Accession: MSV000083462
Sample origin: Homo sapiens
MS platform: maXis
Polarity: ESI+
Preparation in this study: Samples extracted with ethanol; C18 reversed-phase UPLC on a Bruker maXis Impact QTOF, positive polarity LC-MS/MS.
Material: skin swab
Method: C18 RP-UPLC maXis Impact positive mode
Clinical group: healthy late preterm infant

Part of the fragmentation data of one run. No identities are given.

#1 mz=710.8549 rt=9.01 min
mz <- c(108.0874, 117.0917, 137.1101, 166.1275, 175.1342, 233.1757, 337.1113, 357.2675, 365.1429, 366.1446, 367.1457, 621.4194, 707.4864, 708.4802)
intensity <- c(141, 90, 115, 66, 67, 77, 181, 83, 999, 312, 100, 78, 123, 150)

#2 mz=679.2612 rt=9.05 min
mz <- c(108.0873, 117.0930, 137.1086, 157.1261, 175.1357, 337.1094, 338.1111, 365.1413, 366.1463, 367.1483, 677.4614)
intensity <- c(47, 61, 38, 40, 42, 421, 75, 999, 189, 35, 32)

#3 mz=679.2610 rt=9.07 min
mz <- c(108.0887, 115.0778, 117.0925, 337.1096, 338.1130, 365.1407, 366.1442, 677.4529)
intensity <- c(46, 34, 31, 487, 117, 999, 252, 57)

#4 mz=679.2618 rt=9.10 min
mz <- c(117.0921, 337.1090, 338.1140, 364.3606, 365.1411, 366.1428, 381.3909, 382.3913, 645.6382, 646.6370, 677.4522)
intensity <- c(30, 522, 97, 45, 999, 252, 169, 45, 150, 37, 64)

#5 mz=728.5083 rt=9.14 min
mz <- c(175.1386, 409.2696, 447.2986, 621.4268, 679.4524, 724.9802, 725.5048, 725.6213, 725.8392, 726.1783, 726.4241, 726.5114, 726.8484, 728.5067)
intensity <- c(16, 13, 16, 13, 13, 19, 195, 16, 246, 205, 14, 85, 21, 999)

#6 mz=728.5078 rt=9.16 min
mz <- c(117.0930, 175.1352, 389.2599, 447.2961, 448.3069, 563.3811, 724.9776, 725.5061, 725.7733, 725.8389, 726.1763, 726.5060, 726.8425, 728.5062)
intensity <- c(11, 13, 13, 11, 11, 11, 12, 118, 10, 161, 99, 50, 21, 999)

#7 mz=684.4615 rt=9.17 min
mz <- c(337.1027, 365.1426, 366.1473, 367.1437, 381.3840, 382.3926, 645.6362, 646.6366, 661.4646, 663.6513, 680.9482, 681.4457, 681.9654, 684.4603)
intensity <- c(51, 55, 63, 32, 116, 44, 137, 122, 43, 30, 33, 35, 35, 999)

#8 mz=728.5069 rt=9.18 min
mz <- c(117.0929, 215.1502, 233.1802, 389.2578, 447.3002, 563.3885, 621.4270, 724.9822, 725.5039, 725.8404, 726.1719, 726.5132, 726.8436, 728.5068)
intensity <- c(7, 7, 8, 12, 11, 9, 22, 8, 89, 100, 72, 27, 16, 999)

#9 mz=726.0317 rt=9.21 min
mz <- c(117.0943, 157.1041, 175.1327, 186.1248, 233.1754, 313.2026, 331.2202, 337.1058, 389.2549, 447.3008, 505.3397, 554.3819, 563.3828, 726.0401)
intensity <- c(999, 720, 803, 509, 513, 520, 501, 663, 550, 611, 513, 483, 761, 475)

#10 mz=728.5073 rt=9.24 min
mz <- c(157.1063, 313.2030, 337.1095, 389.2598, 447.2929, 505.3467, 563.3949, 679.4796, 725.5054, 725.8416, 726.1728, 726.5062, 726.8441, 728.5066)
intensity <- c(10, 9, 41, 11, 15, 9, 9, 13, 80, 92, 72, 35, 8, 999)

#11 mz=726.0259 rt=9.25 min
mz <- c(117.0917, 176.1381, 233.1796, 331.2117, 337.1069, 389.2586, 447.2957, 496.3299, 505.3412, 563.3829, 621.4365, 679.4622, 723.4833, 724.4739)
intensity <- c(395, 242, 247, 230, 999, 371, 442, 321, 480, 371, 377, 339, 518, 460)

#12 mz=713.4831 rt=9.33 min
mz <- c(108.0869, 115.0771, 117.0912, 137.1105, 157.1190, 166.1287, 175.1368, 337.1126, 447.2977, 505.3423, 679.4739, 710.4684, 711.4474, 713.4833)
intensity <- c(75, 70, 70, 57, 39, 39, 67, 40, 64, 72, 43, 56, 50, 999)

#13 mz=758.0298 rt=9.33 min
mz <- c(157.1008, 175.1372, 365.1368, 445.2351, 621.4335, 755.4725, 756.4722, 756.5105, 758.0294)
intensity <- c(21, 20, 19, 29, 28, 38, 26, 29, 999)

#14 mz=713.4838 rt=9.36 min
mz <- c(108.0869, 115.0771, 117.0920, 233.1785, 337.1094, 409.2771, 447.3007, 505.3419, 563.3895, 622.4256, 690.9825, 710.4816, 711.4385, 713.4844)
intensity <- c(88, 65, 85, 46, 52, 61, 67, 62, 50, 41, 42, 43, 57, 999)

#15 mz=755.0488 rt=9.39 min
mz <- c(117.0935, 175.1364, 186.1243, 337.1063, 389.2571, 390.2593, 447.3016, 505.3440, 563.3806, 621.4284, 679.4907, 737.5091, 753.5039)
intensity <- c(809, 580, 304, 715, 509, 320, 663, 999, 395, 766, 450, 537, 731)

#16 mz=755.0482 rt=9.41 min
mz <- c(115.0773, 117.0925, 175.1242, 186.1249, 233.1816, 389.2579, 447.2919, 505.3435, 563.3751, 564.3964, 621.4332, 679.4716, 737.5110, 753.4973)
intensity <- c(332, 999, 360, 578, 332, 731, 689, 678, 460, 328, 521, 603, 442, 720)

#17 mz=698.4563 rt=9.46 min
mz <- c(117.0894, 384.3288, 675.4521, 675.9529, 698.4583)
intensity <- c(56, 65, 76, 67, 999)

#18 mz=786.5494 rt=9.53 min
mz <- c(108.0868, 137.1095, 166.1280, 175.1356, 186.1275, 337.1034, 447.3009, 563.3856, 621.4081, 786.5475)
intensity <- c(22, 29, 20, 28, 24, 41, 25, 22, 17, 999)

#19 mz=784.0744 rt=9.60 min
mz <- c(117.0934, 157.1083, 175.1355, 215.1511, 233.1774, 337.1068, 389.2593, 447.2985, 505.3454, 506.3394, 563.3915, 621.4280, 679.4706, 737.5046)
intensity <- c(635, 568, 588, 408, 681, 471, 591, 765, 999, 391, 735, 478, 605, 524)

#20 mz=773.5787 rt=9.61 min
mz <- c(115.0760, 117.0918, 157.1048, 157.1242, 175.1349, 186.1259, 313.2043, 389.2563, 447.2982, 505.3390, 563.3852, 621.4222, 679.4689, 737.5089)
intensity <- c(276, 691, 366, 264, 560, 362, 296, 767, 999, 756, 734, 601, 559, 320)

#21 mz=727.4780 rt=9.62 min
mz <- c(87.0472, 108.0869, 117.0916, 157.1159, 175.1329, 233.1744, 389.2535, 475.2877, 505.3388, 621.4326, 704.9991, 725.5045, 725.8379, 727.4783)
intensity <- c(72, 95, 63, 71, 71, 59, 56, 51, 45, 45, 56, 431, 477, 999)

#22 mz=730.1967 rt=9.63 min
mz <- c(115.0763, 117.0921, 157.1229, 175.1399, 233.1762, 337.1120, 704.4799, 704.9725, 705.4771, 726.5098, 727.4797, 727.8891, 727.9770, 728.4833)
intensity <- c(50, 67, 46, 46, 108, 51, 51, 83, 56, 89, 999, 44, 837, 386)

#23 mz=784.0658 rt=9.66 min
mz <- c(84.0847, 115.0751, 117.0923, 175.1360, 233.1807, 337.1038, 389.2539, 447.2946, 505.3467, 561.3668, 563.3801, 621.4283, 726.1765, 737.5107)
intensity <- c(459, 597, 586, 964, 666, 781, 993, 568, 999, 454, 941, 465, 539, 574)

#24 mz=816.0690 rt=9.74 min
mz <- c(117.0951, 157.0992, 175.1374, 331.2091, 337.1078, 389.2489, 447.3034, 505.3398, 563.3872, 814.5582, 816.0694)
intensity <- c(36, 16, 18, 17, 32, 30, 16, 16, 17, 69, 999)

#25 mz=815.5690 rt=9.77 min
mz <- c(117.0914, 175.1353, 186.1261, 244.1696, 337.1060, 389.2552, 438.2932, 447.2888, 505.3407, 563.3868, 621.4304, 622.4258, 679.4653, 815.5673)
intensity <- c(9, 15, 14, 10, 11, 14, 7, 15, 19, 19, 18, 10, 13, 999)

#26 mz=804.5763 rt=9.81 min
mz <- c(115.0766, 117.0928, 175.1350, 233.1770, 313.1989, 331.2107, 389.2526, 447.2982, 505.3406, 563.3850, 621.4229, 679.4662, 680.4798, 737.5078)
intensity <- c(341, 784, 451, 310, 343, 310, 581, 999, 838, 757, 612, 534, 315, 480)

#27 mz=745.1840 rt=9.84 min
mz <- c(117.0899, 175.1332, 337.1039, 409.2654, 496.3402, 525.3502, 554.8867, 737.5124, 745.1832)
intensity <- c(41, 33, 33, 36, 41, 35, 36, 58, 999)

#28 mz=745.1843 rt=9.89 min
mz <- c(99.0801, 115.0749, 117.0918, 380.2574, 467.3109, 496.3285, 505.3352, 664.0333, 745.1839)
intensity <- c(38, 36, 42, 28, 36, 29, 29, 28, 999)

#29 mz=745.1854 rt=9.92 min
mz <- c(175.1356, 186.1247, 337.1167, 438.7939, 467.3078, 496.8455, 554.3797, 737.5020, 745.1823)
intensity <- c(93, 41, 45, 54, 51, 72, 53, 38, 999)

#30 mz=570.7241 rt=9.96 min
mz <- c(232.1136, 247.0472, 570.7220)
intensity <- c(52, 41, 999)

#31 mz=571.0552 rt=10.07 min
mz <- c(174.0677, 233.1113, 249.0627, 571.0565)
intensity <- c(58, 55, 65, 999)

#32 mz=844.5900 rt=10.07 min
mz <- c(175.1343, 337.1090, 844.5867)
intensity <- c(22, 82, 999)

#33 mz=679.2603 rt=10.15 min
mz <- c(337.1057, 338.1096, 365.1393, 366.1445, 367.1440, 677.4070)
intensity <- c(375, 146, 999, 221, 35, 57)

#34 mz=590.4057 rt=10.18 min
mz <- c(174.0732, 203.0950, 204.0925, 232.1158, 233.1138, 447.3027, 590.4042)
intensity <- c(29, 25, 31, 41, 28, 24, 999)

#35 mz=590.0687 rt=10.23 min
mz <- c(149.0615, 155.0840, 174.0729, 175.0754, 175.1368, 203.0954, 232.1172, 363.1253, 447.2910, 505.3377, 588.4083, 590.0690)
intensity <- c(13, 19, 16, 14, 18, 34, 23, 13, 19, 13, 13, 999)

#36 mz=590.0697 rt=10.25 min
mz <- c(174.0733, 183.0805, 203.0939, 204.0910, 232.1172, 247.0480, 249.0622, 365.1557, 389.2582, 447.2953, 590.0696)
intensity <- c(51, 23, 38, 19, 20, 17, 29, 15, 14, 19, 999)

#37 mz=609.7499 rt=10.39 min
mz <- c(87.0455, 117.0925, 157.1034, 174.0750, 175.0706, 203.0964, 232.1133, 261.1355, 380.2462, 409.2710, 447.3020, 505.3463, 563.3799, 609.7520)
intensity <- c(15, 18, 17, 25, 22, 26, 18, 17, 16, 17, 17, 20, 18, 999)

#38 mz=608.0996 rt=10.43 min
mz <- c(155.0789, 174.0747, 203.0932, 204.0934, 232.1112, 261.1360, 262.1394, 380.2485, 389.2476, 447.3026, 467.3003, 496.3277, 505.3339, 563.3808)
intensity <- c(655, 627, 785, 539, 548, 674, 548, 692, 558, 999, 530, 627, 827, 618)

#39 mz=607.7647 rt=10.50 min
mz <- c(117.0925, 155.0767, 174.0757, 175.1314, 203.0960, 232.1178, 389.2608, 409.2659, 409.7760, 447.2982, 467.3172, 496.3369, 505.3314)
intensity <- c(649, 350, 359, 628, 999, 431, 459, 330, 395, 447, 379, 556, 375)

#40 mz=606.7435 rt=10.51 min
mz <- c(203.0925, 204.0982, 232.1212, 249.0647, 262.1373, 389.2575, 447.2939, 505.3357, 563.3826)
intensity <- c(999, 487, 901, 695, 591, 670, 840, 828, 840)

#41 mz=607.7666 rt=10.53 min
mz <- c(115.0738, 117.0915, 157.1038, 174.0728, 203.0954, 233.1738, 467.3159, 505.3351)
intensity <- c(452, 999, 401, 684, 429, 497, 365, 379)

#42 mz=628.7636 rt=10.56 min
mz <- c(286.8880, 438.2859, 621.4189, 628.7637)
intensity <- c(63, 68, 54, 999)

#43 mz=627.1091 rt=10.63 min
mz <- c(155.0809, 371.2484, 389.2588, 409.2711, 438.2900, 447.2953, 467.3120, 496.3323, 505.3451, 542.0160, 621.4252, 623.0310, 624.0374, 625.0364)
intensity <- c(76, 52, 56, 97, 64, 92, 69, 74, 74, 97, 100, 77, 999, 79)

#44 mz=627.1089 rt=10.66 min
mz <- c(155.0766, 174.0722, 389.2520, 409.2755, 438.2888, 447.2975, 496.8432, 505.3346, 525.3528, 563.3849, 621.4239, 623.0278, 624.0381, 625.0424)
intensity <- c(76, 76, 83, 77, 76, 116, 61, 95, 77, 83, 104, 78, 999, 190)

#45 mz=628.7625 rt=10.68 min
mz <- c(117.0930, 174.0713, 203.0920, 232.1133, 249.0629, 286.8884, 380.2484, 389.2556, 409.2700, 447.2936, 505.3372, 563.3787, 621.4213, 628.7623)
intensity <- c(14, 16, 23, 17, 15, 13, 18, 34, 18, 36, 19, 13, 26, 999)

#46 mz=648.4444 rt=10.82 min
mz <- c(117.0890, 337.1057, 338.1059, 389.2544, 409.2669, 447.2885, 467.3163, 496.3335, 496.8396, 505.3454, 563.3791, 621.4193, 622.4252, 648.4444)
intensity <- c(22, 375, 26, 23, 25, 30, 31, 19, 16, 44, 25, 24, 18, 999)

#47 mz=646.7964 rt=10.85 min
mz <- c(117.0934, 337.1062, 380.2488, 389.2543, 409.2671, 409.7727, 438.2922, 447.2982, 467.3087, 496.3331, 505.3446, 525.3548, 563.3801, 621.4323)
intensity <- c(328, 999, 296, 399, 277, 263, 402, 526, 293, 241, 335, 311, 444, 265)

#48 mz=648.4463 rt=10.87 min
mz <- c(117.0896, 337.1055, 351.2266, 380.2483, 389.2535, 409.2692, 438.2901, 447.2985, 496.3327, 505.3362, 525.3485, 563.3777, 621.4166, 648.4449)
intensity <- c(21, 124, 19, 16, 23, 19, 20, 21, 16, 24, 22, 32, 24, 999)

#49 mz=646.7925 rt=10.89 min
mz <- c(117.0919, 186.1228, 203.0937, 232.1155, 337.1067, 380.2489, 389.2526, 409.2693, 438.2912, 438.7926, 447.2957, 505.3377, 563.3790, 621.4217)
intensity <- c(323, 357, 341, 423, 999, 558, 569, 514, 471, 323, 691, 425, 488, 470)

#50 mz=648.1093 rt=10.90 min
mz <- c(174.0712, 203.0933, 337.1061, 380.2541, 389.2520, 409.2667, 438.2876, 447.2984, 448.2998, 467.3149, 505.3374, 563.3842, 621.4220, 648.1095)
intensity <- c(19, 17, 114, 16, 29, 25, 20, 22, 16, 20, 35, 27, 27, 999)

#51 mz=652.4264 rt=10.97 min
mz <- c(174.0711, 337.1056, 338.1122, 339.1120, 389.2579, 423.1989, 621.4260, 648.1135, 648.4441, 648.7796, 649.1128, 649.4452, 649.7775, 650.1144)
intensity <- c(54, 898, 175, 52, 38, 35, 32, 53, 182, 999, 824, 416, 100, 35)

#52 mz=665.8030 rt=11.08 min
mz <- c(157.1047, 215.1450, 380.2467, 409.2723, 409.7666, 438.2872, 447.2957, 467.3101, 467.8138, 496.3321, 505.3488, 563.3802, 621.4226, 663.4750)
intensity <- c(521, 560, 612, 900, 908, 873, 746, 999, 667, 679, 505, 656, 735, 537)

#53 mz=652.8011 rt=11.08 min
mz <- c(87.0456, 108.0879, 115.0758, 117.0920, 166.1286, 175.1320, 233.1762, 337.1053, 338.1110, 389.2572, 447.2993, 563.3806, 649.1222, 649.4507)
intensity <- c(62, 97, 104, 117, 58, 118, 63, 999, 312, 57, 85, 90, 112, 147)

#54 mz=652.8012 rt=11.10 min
mz <- c(108.0864, 115.0748, 117.0906, 137.1097, 175.1303, 186.1240, 233.1778, 337.1062, 338.1095, 389.2533, 447.2941, 505.3323, 563.3767, 649.4535)
intensity <- c(177, 67, 131, 64, 73, 56, 67, 999, 231, 88, 102, 55, 77, 57)

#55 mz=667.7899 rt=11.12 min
mz <- c(117.0910, 351.2266, 389.2559, 409.2674, 438.2896, 447.2948, 467.3127, 496.3286, 505.3367, 525.3532, 554.3688, 563.3788, 621.4152, 667.7920)
intensity <- c(25, 23, 24, 33, 44, 33, 27, 39, 27, 22, 19, 24, 29, 999)

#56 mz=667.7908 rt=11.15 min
mz <- c(380.2498, 389.2536, 409.2695, 438.2913, 438.7914, 447.2954, 467.3112, 496.3346, 496.8334, 505.3387, 525.3493, 563.3781, 621.4227, 667.7923)
intensity <- c(37, 27, 37, 38, 24, 41, 46, 33, 23, 24, 26, 27, 28, 999)

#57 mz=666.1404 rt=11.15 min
mz <- c(117.0928, 380.2492, 389.2566, 409.2668, 409.7704, 438.2899, 438.7913, 447.2939, 467.3115, 496.3304, 505.3338, 525.3478, 563.3818, 621.4250)
intensity <- c(611, 876, 749, 997, 642, 999, 642, 791, 605, 832, 830, 687, 874, 841)

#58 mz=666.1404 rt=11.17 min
mz <- c(117.0910, 380.2495, 389.2513, 409.2680, 409.7737, 438.2917, 438.7936, 447.2951, 467.3121, 496.3329, 505.3383, 525.3477, 563.3829, 621.4286)
intensity <- c(571, 518, 781, 999, 447, 790, 436, 926, 738, 396, 784, 399, 907, 726)

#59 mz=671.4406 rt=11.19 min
mz <- c(667.4600, 667.7904, 668.1259, 668.4597, 668.7947, 669.1223)
intensity <- c(56, 726, 999, 569, 224, 59)

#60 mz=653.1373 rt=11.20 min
mz <- c(108.0859, 115.0755, 117.0920, 137.1070, 157.1182, 175.1342, 186.1232, 233.1752, 337.1058, 338.1103, 447.2990, 505.3365, 563.3759, 621.4214)
intensity <- c(207, 107, 187, 174, 114, 182, 97, 165, 999, 273, 154, 112, 112, 103)

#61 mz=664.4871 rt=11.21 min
mz <- c(117.0924, 351.2264, 380.2466, 389.2532, 409.2690, 438.2906, 438.7921, 447.2939, 467.3091, 467.8123, 496.3327, 505.3400, 563.3804, 621.4195)
intensity <- c(327, 354, 415, 668, 506, 999, 387, 907, 805, 537, 482, 590, 649, 394)

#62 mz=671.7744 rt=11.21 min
mz <- c(174.0746, 286.8857, 563.3749, 667.4452, 667.7935, 668.1282, 668.4601, 668.7937, 669.1292, 669.4449)
intensity <- c(31, 56, 35, 38, 125, 999, 671, 418, 121, 39)

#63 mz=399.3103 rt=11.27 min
mz <- c(115.9682, 264.1044, 352.6789, 353.1830, 353.6831, 399.3106)
intensity <- c(60, 55, 120, 64, 77, 999)

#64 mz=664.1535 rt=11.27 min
mz <- c(117.0927, 175.1337, 389.2512, 409.2701, 438.2904, 438.7891, 447.2968, 467.3087, 496.3307, 496.8409, 505.3376, 525.3506, 525.8499, 563.3809)
intensity <- c(401, 415, 580, 699, 552, 409, 999, 519, 495, 410, 704, 392, 381, 543)

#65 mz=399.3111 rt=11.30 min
mz <- c(101.6706, 324.6490, 352.6800, 399.3100)
intensity <- c(73, 64, 102, 999)

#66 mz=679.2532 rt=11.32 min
mz <- c(288.8817, 337.1071, 338.1072, 365.1381, 366.1443, 409.2651, 438.2883, 447.2946, 467.3096, 496.3333, 676.7930, 677.1233, 677.4092, 677.4597)
intensity <- c(61, 334, 71, 999, 183, 92, 116, 112, 83, 66, 204, 222, 116, 149)

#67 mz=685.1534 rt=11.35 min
mz <- c(99.0814, 186.1235, 313.1999, 380.2471, 409.2695, 438.2917, 438.7906, 447.2960, 467.3124, 496.3318, 496.8441, 525.3549, 563.3750, 679.4678)
intensity <- c(535, 500, 556, 680, 879, 999, 602, 886, 659, 996, 539, 500, 694, 559)

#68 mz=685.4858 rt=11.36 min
mz <- c(117.0922, 186.1257, 313.1945, 371.2439, 380.2447, 389.2585, 409.2732, 438.2883, 447.2976, 467.8122, 505.3373, 525.3593, 563.3782, 679.4644)
intensity <- c(541, 535, 553, 522, 623, 571, 608, 727, 626, 602, 877, 553, 752, 999)

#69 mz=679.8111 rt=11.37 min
mz <- c(337.1070, 365.1369, 366.1403, 389.2529, 409.2693, 409.7727, 438.2906, 438.7853, 505.3354, 563.3724, 676.7892, 677.1208, 677.4085, 677.4570)
intensity <- c(472, 999, 228, 150, 129, 99, 168, 96, 107, 112, 141, 151, 162, 117)

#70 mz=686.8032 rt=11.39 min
mz <- c(380.2485, 389.2509, 409.2616, 409.7715, 438.2910, 447.2904, 467.3126, 467.8125, 496.3329, 505.3321, 525.3514, 621.4166, 679.4614, 686.8026)
intensity <- c(44, 30, 47, 33, 49, 37, 49, 28, 40, 51, 30, 33, 47, 999)

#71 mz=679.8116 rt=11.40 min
mz <- c(117.0914, 157.1023, 337.1075, 365.1369, 366.1416, 380.2487, 389.2519, 409.2694, 438.2890, 447.2955, 467.3064, 505.3354, 525.3522, 677.4143)
intensity <- c(149, 159, 471, 999, 238, 141, 135, 216, 219, 238, 245, 210, 143, 137)

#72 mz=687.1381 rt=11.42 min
mz <- c(117.0922, 371.2442, 389.2552, 409.2690, 438.2876, 447.2925, 467.3087, 467.8098, 496.3326, 505.3350, 563.3805, 621.4184, 679.4617, 687.1390)
intensity <- c(38, 31, 38, 40, 40, 30, 51, 31, 42, 33, 31, 41, 31, 999)

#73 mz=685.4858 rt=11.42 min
mz <- c(186.1232, 351.2276, 380.2507, 389.2513, 409.2679, 409.7731, 438.2928, 447.2969, 467.3097, 467.8168, 505.3410, 554.3734, 621.4213, 679.4603)
intensity <- c(484, 456, 710, 681, 524, 460, 694, 999, 998, 609, 898, 481, 724, 677)

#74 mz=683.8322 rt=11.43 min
mz <- c(351.2264, 380.2495, 389.2510, 409.2673, 438.2899, 438.7912, 447.2957, 467.3095, 496.3324, 505.3411, 525.3526, 563.3779, 621.4237, 679.4581)
intensity <- c(495, 941, 572, 973, 999, 718, 831, 970, 770, 606, 561, 613, 759, 594)

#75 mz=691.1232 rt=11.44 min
mz <- c(174.0729, 687.1363, 687.4723, 687.8072, 688.1428, 688.4734)
intensity <- c(39, 109, 999, 719, 422, 86)

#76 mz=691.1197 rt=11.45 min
mz <- c(686.7993, 687.1395, 687.4731, 687.8081, 688.1444, 688.4774, 688.8129)
intensity <- c(36, 151, 999, 824, 404, 117, 37)

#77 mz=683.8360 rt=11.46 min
mz <- c(117.0925, 380.2467, 380.7493, 389.2531, 409.2697, 438.2881, 438.7870, 447.2967, 467.3097, 496.3361, 505.3390, 563.3794, 621.4252, 679.4601)
intensity <- c(485, 416, 393, 542, 999, 805, 431, 602, 631, 425, 658, 504, 533, 593)

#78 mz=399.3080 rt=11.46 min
mz <- c(115.9652, 133.9768, 151.9852, 399.3101)
intensity <- c(103, 52, 46, 999)

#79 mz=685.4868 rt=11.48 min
mz <- c(117.0925, 351.2235, 380.2483, 389.2541, 409.2666, 409.7748, 438.2884, 447.2935, 467.3138, 467.8101, 505.3379, 563.3795, 621.4222, 679.4631)
intensity <- c(530, 448, 700, 839, 697, 513, 814, 948, 866, 599, 626, 791, 621, 999)

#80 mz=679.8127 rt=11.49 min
mz <- c(186.1235, 337.1086, 365.1372, 366.1407, 380.2461, 389.2538, 409.2695, 438.2915, 447.2968, 467.3098, 467.8124, 496.3323, 505.3373, 525.3532)
intensity <- c(210, 464, 999, 242, 244, 387, 317, 399, 306, 458, 204, 278, 261, 239)

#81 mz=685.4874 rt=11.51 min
mz <- c(389.2516, 409.2693, 409.7696, 438.2919, 438.7917, 447.2960, 467.3102, 496.3316, 496.8333, 505.3412, 525.3535, 563.3802, 621.4263, 679.4671)
intensity <- c(598, 973, 479, 999, 425, 847, 770, 639, 425, 741, 553, 554, 745, 776)

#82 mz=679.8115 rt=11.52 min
mz <- c(117.0919, 337.1081, 365.1382, 366.1421, 380.2487, 389.2575, 409.2676, 438.2890, 447.2936, 467.3118, 496.3336, 505.3362, 563.3777, 621.4194)
intensity <- c(200, 347, 999, 170, 188, 179, 260, 234, 170, 208, 229, 174, 159, 157)

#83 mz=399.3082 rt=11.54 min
mz <- c(115.9629, 133.9744, 399.3101)
intensity <- c(108, 45, 999)

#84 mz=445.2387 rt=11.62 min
mz <- c(259.0328, 315.0995, 333.1024, 371.1699, 389.1705, 399.2188, 443.2580, 443.3357, 445.2380)
intensity <- c(61, 77, 68, 48, 69, 68, 58, 999, 349)

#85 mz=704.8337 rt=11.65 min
mz <- c(175.1341, 365.1389, 366.1404, 380.2455, 409.2699, 409.7650, 438.2963, 438.7913, 447.2964, 467.3084, 496.3323, 496.8302, 563.3792, 621.4161)
intensity <- c(246, 999, 175, 251, 225, 167, 223, 159, 204, 283, 230, 202, 242, 213)

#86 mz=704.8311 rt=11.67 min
mz <- c(117.0931, 365.1375, 366.1404, 380.2471, 409.2675, 438.2883, 447.2911, 467.3105, 496.3270, 505.3400, 563.3782, 583.3973, 621.4199, 679.4595)
intensity <- c(140, 999, 143, 179, 136, 283, 224, 239, 216, 122, 126, 130, 129, 139)

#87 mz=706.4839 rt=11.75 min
mz <- c(365.1353, 389.2521, 409.2689, 409.7657, 438.2858, 447.2928, 467.3071, 496.3317, 496.8312, 505.3359, 525.3507, 621.4196, 679.4648, 706.4849)
intensity <- c(79, 36, 55, 36, 51, 36, 45, 47, 31, 33, 31, 42, 44, 999)

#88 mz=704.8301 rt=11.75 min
mz <- c(117.0931, 186.1256, 365.1362, 380.2443, 409.2673, 409.7687, 438.2911, 447.2939, 467.3123, 467.8080, 496.3347, 525.3560, 621.4233, 679.4645)
intensity <- c(374, 363, 999, 406, 379, 351, 550, 591, 667, 426, 458, 556, 421, 561)

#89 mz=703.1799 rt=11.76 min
mz <- c(351.2263, 365.1407, 380.2499, 389.2546, 409.2683, 438.2924, 447.2952, 467.3098, 467.8098, 496.3320, 505.3349, 525.3560, 621.4165, 679.4592)
intensity <- c(536, 770, 765, 699, 856, 823, 576, 999, 574, 803, 531, 635, 567, 835)

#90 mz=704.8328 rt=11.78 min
mz <- c(365.1359, 380.2497, 389.2558, 409.2675, 438.2891, 447.2964, 467.3082, 467.8098, 496.3358, 505.3370, 525.3495, 563.3813, 621.4208, 679.4640)
intensity <- c(999, 427, 502, 519, 653, 487, 759, 409, 481, 410, 481, 478, 497, 489)

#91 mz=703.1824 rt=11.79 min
mz <- c(365.1365, 380.2461, 389.2545, 409.2685, 438.2897, 447.2943, 467.3109, 467.8114, 496.3313, 505.3329, 525.3502, 563.3779, 621.4161, 679.4593)
intensity <- c(818, 707, 605, 960, 999, 730, 892, 589, 771, 624, 529, 505, 548, 693)
